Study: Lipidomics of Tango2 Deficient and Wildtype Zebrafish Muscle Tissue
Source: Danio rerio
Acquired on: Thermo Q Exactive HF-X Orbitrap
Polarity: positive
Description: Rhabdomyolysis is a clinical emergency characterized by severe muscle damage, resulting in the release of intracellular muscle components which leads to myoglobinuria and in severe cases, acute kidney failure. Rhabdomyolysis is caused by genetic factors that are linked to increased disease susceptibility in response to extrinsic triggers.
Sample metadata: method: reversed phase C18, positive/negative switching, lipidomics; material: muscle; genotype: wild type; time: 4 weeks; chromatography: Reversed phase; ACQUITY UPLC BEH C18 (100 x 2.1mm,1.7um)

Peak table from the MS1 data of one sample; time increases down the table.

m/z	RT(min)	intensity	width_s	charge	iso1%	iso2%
1584.0941	9.86	2.1e7	7	1	114	-
1598.1178	9.86	1.7e7	7	1	115	-
1409.1060	9.86	8.7e6	5	1	97	-
1684.1897	9.86	5.7e6	6	-	-	-
1610.1168	9.88	1.5e7	6	1	96	-
1473.1381	9.88	1.2e7	6	-	-	-
964.9101	9.88	6.6e6	16	-	-	-
226.1203	9.88	4.2e6	45	-	-	-
966.8665	9.88	4.1e6	9	-	-	-
1640.1663	9.90	4.9e7	7	1	117	97
861.6202	9.90	2.5e7	9	1	52	-
1654.1812	9.90	1.8e7	7	1	97	61
888.6121	9.90	1.2e7	7	1	72	-
1495.1198	9.90	8.0e6	6	-	-	-
1486.0367	9.90	5.7e6	5	-	-	-
1625.1352	9.90	4.5e6	5	-	-	-
1723.4670	9.90	2.9e6	7	-	-	-
1406.1455	9.92	5.4e7	6	1	97	47
848.6146	9.92	3.2e7	10	1	50	-
685.5653	9.92	2.0e7	7	1	42	-
1521.2189	9.92	1.1e7	5	-	-	-
1509.1385	9.92	1.0e7	5	-	-	-
844.6171	9.92	9.0e6	6	1	50	-
1562.1451	9.92	8.5e6	5	-	-	-
1454.0599	9.92	6.7e6	6	1	74	-
752.5234	9.94	4.5e7	6	-	-	-
728.5239	9.94	4.1e7	7	1	39	-
1470.1984	9.94	3.1e7	6	1	91	40
1441.2175	9.94	3.1e7	5	1	87	41
842.5684	9.94	2.9e7	7	1	44	-
587.5042	9.94	2.6e7	7	1	50	-
698.5564	9.94	2.5e7	6	1	43	-
611.5043	9.94	2.0e7	6	1	55	-
675.5364	9.94	1.7e7	6	1	42	-
1474.1277	9.94	1.6e7	15	1	104	-
1558.2321	9.94	1.6e7	5	1	98	-
716.5592	9.94	1.4e7	10	1	38	-
778.5756	9.94	1.2e7	6	-	-	-
725.5578	9.94	1.2e7	6	-	-	-
864.6093	9.94	1.2e7	7	1	56	-
581.4943	9.94	1.1e7	7	-	-	-
1634.1788	9.94	9.8e6	6	1	126	-
1660.1959	9.94	9.0e6	5	1	102	-
1448.1237	9.94	8.9e6	6	-	-	-
1672.1892	9.94	8.6e6	6	1	107	-
359.2582	9.94	7.8e6	6	-	-	-
264.2687	9.94	5.5e6	10	-	-	-
364.2611	9.94	5.5e6	5	-	-	-
965.8646	9.94	5.4e6	15	-	-	-
1558.1304	9.94	4.9e6	9	-	-	-
721.5862	9.94	4.3e6	17	-	-	-
709.5838	9.94	3.7e6	5	-	-	-
608.5143	9.94	2.6e6	9	-	-	-
983.8763	9.96	3.8e7	14	1	69	29
816.5544	9.96	3.6e7	6	1	47	-
1584.1644	9.96	2.8e7	5	1	116	57
737.6411	9.96	2.6e7	6	-	-	-
769.5933	9.96	2.0e7	6	-	-	-
1500.1448	9.96	1.9e7	6	1	102	-
754.5753	9.96	1.8e7	6	-	-	-
754.5365	9.96	1.8e7	19	-	-	-
826.5516	9.96	1.1e7	6	1	49	-
1480.0758	9.96	8.3e6	6	1	130	60
656.5270	9.96	6.6e6	6	-	-	-
536.5048	9.96	6.5e6	5	-	-	-
639.4992	9.96	6.3e6	5	-	-	-
279.0935	9.96	2.5e6	11	-	-	-
1496.2139	9.98	4.6e7	6	1	99	47
1548.1396	9.98	4.1e7	5	1	87	-
816.5919	9.98	2.0e7	6	1	57	-
963.9059	9.98	1.4e7	14	-	-	-
1522.2257	9.98	1.2e7	7	-	-	-
665.5991	9.98	9.8e6	15	-	-	-
1506.0895	9.98	9.3e6	5	-	-	-
384.3261	9.98	4.9e6	20	-	-	-
1205.3342	9.98	4.3e6	54	-	-	-
1636.1906	10.00	1.9e7	6	1	93	51
796.5246	10.00	8.4e6	7	-	-	-
606.5095	10.00	6.4e6	14	-	-	-
502.3297	10.00	3.5e6	7	-	-	-
764.5769	10.03	1.0e7	9	1	36	-
589.4834	10.03	8.5e6	14	1	38	-
522.5976	10.03	7.5e6	7	-	-	-
571.4726	10.03	6.6e6	11	-	-	-
311.2582	10.03	4.8e6	12	-	-	-
496.3403	10.03	4.8e6	10	-	-	-
226.1354	10.03	3.0e6	8	-	-	-
218.8502	10.05	1.7e7	10	-	-	-
1498.0871	10.07	2.2e7	7	1	123	64
928.6437	10.07	9.6e6	7	1	91	-
910.6328	10.07	9.4e6	7	1	66	-
887.5653	10.07	8.4e6	6	1	67	-
520.3402	10.07	5.2e6	7	-	-	-
1524.1022	10.09	4.1e7	5	1	89	-
886.6341	10.09	8.5e6	14	1	53	-
904.5918	10.09	8.4e6	6	-	-	-
780.5916	10.11	5.4e7	16	1	67	-
1562.1205	10.11	1.8e7	7	1	84	-
1507.1555	10.11	1.5e7	7	-	-	-
1536.1020	10.11	1.2e7	10	1	111	-
